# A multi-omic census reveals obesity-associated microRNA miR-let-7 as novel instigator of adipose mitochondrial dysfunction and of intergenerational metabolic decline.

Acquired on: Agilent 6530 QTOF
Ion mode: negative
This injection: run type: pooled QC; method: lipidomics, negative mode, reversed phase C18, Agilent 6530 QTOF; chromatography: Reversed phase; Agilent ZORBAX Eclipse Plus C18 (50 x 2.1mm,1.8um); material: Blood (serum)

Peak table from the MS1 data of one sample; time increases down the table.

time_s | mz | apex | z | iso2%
73 | 794.340 | 2.3e3 | 1 | -
73 | 240.974 | 2.1e3 | - | -
73 | 302.998 | 1.8e3 | - | -
73 | 515.265 | 1.7e3 | - | -
73 | 467.282 | 1.4e3 | 1 | -
73 | 503.298 | 1.3e3 | - | -
73 | 341.114 | 1.2e3 | - | -
73 | 762.442 | 1.2e3 | - | -
74 | 503.291 | 1.1e3 | - | -
74 | 287.991 | 1.1e3 | - | -
74 | 1594.020 | 3.2e3 | 1 | 24
74 | 217.121 | 2.0e3 | - | -
74 | 249.975 | 1.8e3 | - | -
74 | 506.318 | 1.7e3 | 1 | -
74 | 183.003 | 1.3e3 | - | -
75 | 719.354 | 1.8e3 | - | -
75 | 431.230 | 1.7e3 | - | -
75 | 1157.695 | 1.6e3 | 1 | -
75 | 723.379 | 1.4e3 | - | -
75 | 592.307 | 1.3e3 | - | -
75 | 253.139 | 1.3e3 | - | -
75 | 203.026 | 1.2e3 | - | -
75 | 181.006 | 1.7e3 | - | -
75 | 401.131 | 1.5e3 | - | -
75 | 233.021 | 1.4e3 | - | -
76 | 340.122 | 1.9e3 | - | -
76 | 947.607 | 1.7e3 | 1 | -
76 | 195.083 | 1.7e3 | - | -
76 | 431.220 | 1.6e3 | - | -
76 | 314.977 | 1.5e3 | - | -
76 | 390.281 | 1.2e3 | - | -
76 | 471.239 | 1.1e3 | - | -
77 | 800.357 | 1.7e3 | - | -
77 | 413.266 | 1.4e3 | - | -
77 | 876.341 | 1.4e3 | - | -
77 | 282.249 | 1.2e3 | - | -
77 | 687.375 | 1.1e3 | - | -
77 | 225.008 | 1.8e3 | - | -
77 | 387.199 | 1.8e3 | - | -
77 | 397.234 | 1.7e3 | - | -
77 | 377.227 | 1.5e3 | - | -
77 | 247.166 | 1.4e3 | - | -
78 | 155.002 | 2.1e3 | - | -
78 | 365.264 | 1.6e3 | - | -
78 | 415.301 | 1.4e3 | - | -
78 | 317.170 | 1.2e3 | - | -
78 | 717.420 | 1.7e3 | - | -
78 | 375.177 | 1.4e3 | - | -
78 | 240.971 | 1.4e3 | - | -
78 | 544.324 | 1.2e3 | - | -
79 | 197.047 | 2.0e3 | - | -
79 | 514.320 | 1.7e3 | - | -
79 | 381.255 | 1.4e3 | - | -
79 | 211.167 | 2.7e3 | - | -
79 | 389.287 | 2.3e3 | - | -
79 | 526.295 | 1.8e3 | 1 | -
79 | 507.326 | 1.2e3 | - | -
80 | 225.059 | 3.2e3 | - | -
80 | 598.368 | 2.2e3 | - | -
80 | 363.171 | 2.1e3 | - | -
80 | 745.373 | 1.9e3 | 1 | -
80 | 154.998 | 1.9e3 | - | -
80 | 335.033 | 1.5e3 | - | -
80 | 165.039 | 2.6e3 | - | -
80 | 475.209 | 2.3e3 | - | -
80 | 664.380 | 1.9e3 | - | -
80 | 1183.712 | 1.7e3 | 1 | 39
80 | 640.376 | 1.5e3 | 1 | -
80 | 417.234 | 1.1e3 | - | -
81 | 171.095 | 1.9e3 | - | -
81 | 634.339 | 1.9e3 | - | -
81 | 352.209 | 1.5e3 | - | -
81 | 610.364 | 1.2e3 | - | -
81 | 584.353 | 1.1e3 | - | -
81 | 221.019 | 2.3e3 | - | -
81 | 195.079 | 1.8e3 | - | -
81 | 664.388 | 1.7e3 | - | -
81 | 202.029 | 1.3e3 | - | -
81 | 417.241 | 1.2e3 | - | -
82 | 367.230 | 2.6e3 | - | -
82 | 826.371 | 2.4e3 | - | -
82 | 820.355 | 2.2e3 | 1 | -
82 | 566.339 | 1.5e3 | - | -
82 | 241.214 | 1.5e3 | - | -
82 | 367.227 | 2.7e3 | 1 | -
82 | 634.330 | 1.6e3 | - | -
83 | 902.357 | 1.5e3 | 1 | -
83 | 249.974 | 1.3e3 | - | -
83 | 361.181 | 1.3e3 | - | -
83 | 538.994 | 1.1e3 | - | -
84 | 401.188 | 3.0e3 | - | -
84 | 224.022 | 2.4e3 | - | -
84 | 558.342 | 1.3e3 | - | -
85 | 673.393 | 2.2e3 | 1 | 27
85 | 225.006 | 1.9e3 | - | -
85 | 373.014 | 1.5e3 | - | -
85 | 422.132 | 1.3e3 | - | -
85 | 181.004 | 1.2e3 | - | -
86 | 195.083 | 1.6e3 | - | -
87 | 560.300 | 2.0e3 | 1 | -
87 | 468.298 | 1.3e3 | - | -
87 | 325.180 | 1.1e3 | - | -
87 | 423.144 | 1.1e3 | - | -
88 | 158.936 | 1.3e3 | - | -
88 | 375.175 | 1.1e3 | - | -
88 | 425.268 | 2.4e3 | - | -
88 | 538.997 | 1.7e3 | - | -
88 | 358.994 | 1.5e3 | - | -
89 | 253.031 | 1.5e3 | - | -
89 | 538.343 | 1.3e3 | - | -
89 | 536.262 | 2.4e3 | - | -
89 | 225.005 | 2.2e3 | - | -
89 | 101.002 | 1.9e3 | - | -
90 | 454.260 | 2.8e3 | - | -
90 | 631.374 | 1.3e3 | - | -
90 | 269.089 | 1.2e3 | - | -
90 | 500.171 | 1.1e3 | - | -
91 | 629.366 | 2.7e3 | - | -
92 | 221.014 | 2.0e3 | - | -
92 | 389.190 | 1.8e3 | - | -
92 | 195.079 | 1.3e3 | - | -
93 | 422.140 | 1.4e3 | - | -
93 | 708.438 | 1.1e3 | - | -
93 | 387.271 | 2.7e3 | 1 | -
94 | 585.343 | 2.7e3 | - | -
94 | 436.280 | 1.6e3 | - | -
94 | 337.221 | 1.4e3 | - | -
94 | 397.228 | 1.3e3 | - | -
94 | 500.177 | 1.3e3 | - | -
96 | 276.990 | 2.4e3 | - | -
96 | 154.999 | 1.6e3 | - | -
96 | 202.031 | 1.2e3 | - | -
96 | 456.993 | 1.8e3 | - | -
96 | 373.010 | 1.5e3 | - | -
96 | 335.030 | 1.2e3 | - | -
96 | 636.369 | 1.1e3 | 1 | -
97 | 421.154 | 3.1e3 | - | -
97 | 197.961 | 2.1e3 | - | -
97 | 331.186 | 2.1e3 | - | -
97 | 219.004 | 1.2e3 | - | -
97 | 283.036 | 1.2e3 | - | -
98 | 253.135 | 1.2e3 | - | -
99 | 471.194 | 1.1e3 | - | -
99 | 213.183 | 2.0e3 | - | -
99 | 283.031 | 1.5e3 | - | -
99 | 586.346 | 1.2e3 | - | -
99 | 382.291 | 1.2e3 | - | -
100 | 566.380 | 2.1e3 | - | -
101 | 174.000 | 2.7e3 | - | -
101 | 239.056 | 1.5e3 | - | -
101 | 620.999 | 1.4e3 | - | -
101 | 203.026 | 1.2e3 | - | -
101 | 594.371 | 1.1e3 | 1 | -
102 | 374.991 | 2.8e3 | - | -
102 | 359.002 | 1.3e3 | - | -
103 | 233.025 | 2.5e3 | - | -
103 | 376.098 | 1.6e3 | - | -
103 | 376.101 | 1.5e3 | - | -
104 | 311.164 | 1.1e3 | - | -
105 | 121.032 | 1.3e3 | - | -
105 | 423.267 | 1.6e3 | - | -
105 | 687.407 | 1.1e3 | 1 | -
106 | 541.317 | 2.3e3 | 1 | -
106 | 423.272 | 1.8e3 | - | -
106 | 454.115 | 1.2e3 | - | -
107 | 397.226 | 1.4e3 | - | -
107 | 397.222 | 1.3e3 | - | -
108 | 227.200 | 1.6e3 | - | -
108 | 358.997 | 1.3e3 | - | -
108 | 422.141 | 1.3e3 | - | -
109 | 113.070 | 2.9e3 | - | -
109 | 335.031 | 1.5e3 | - | -
109 | 249.974 | 1.1e3 | - | -
110 | 292.029 | 2.1e3 | - | -
110 | 383.171 | 1.4e3 | - | -
110 | 400.144 | 3.2e3 | - | -
110 | 121.030 | 1.8e3 | - | -
110 | 910.389 | 1.6e3 | - | -
110 | 337.230 | 1.4e3 | - | -
110 | 823.371 | 1.4e3 | - | -
110 | 497.294 | 1.2e3 | - | -
110 | 561.338 | 1.1e3 | - | -
111 | 181.069 | 3.3e3 | - | -
111 | 275.198 | 3.0e3 | 1 | -
111 | 475.209 | 2.6e3 | - | -
111 | 568.358 | 1.9e3 | - | -
111 | 181.007 | 1.7e3 | - | -
111 | 1351.749 | 1.1e3 | - | -
111 | 636.348 | 3.1e3 | - | -
111 | 292.024 | 2.7e3 | - | -
111 | 283.030 | 1.6e3 | - | -
111 | 419.252 | 1.5e3 | - | -
111 | 253.030 | 1.4e3 | - | -
112 | 642.394 | 2.3e3 | - | -
112 | 556.328 | 2.2e3 | - | -
112 | 463.284 | 1.8e3 | 1 | -
112 | 172.028 | 1.5e3 | - | -
112 | 1263.729 | 1.5e3 | 1 | -
112 | 335.033 | 1.4e3 | - | -
112 | 240.973 | 1.3e3 | - | -
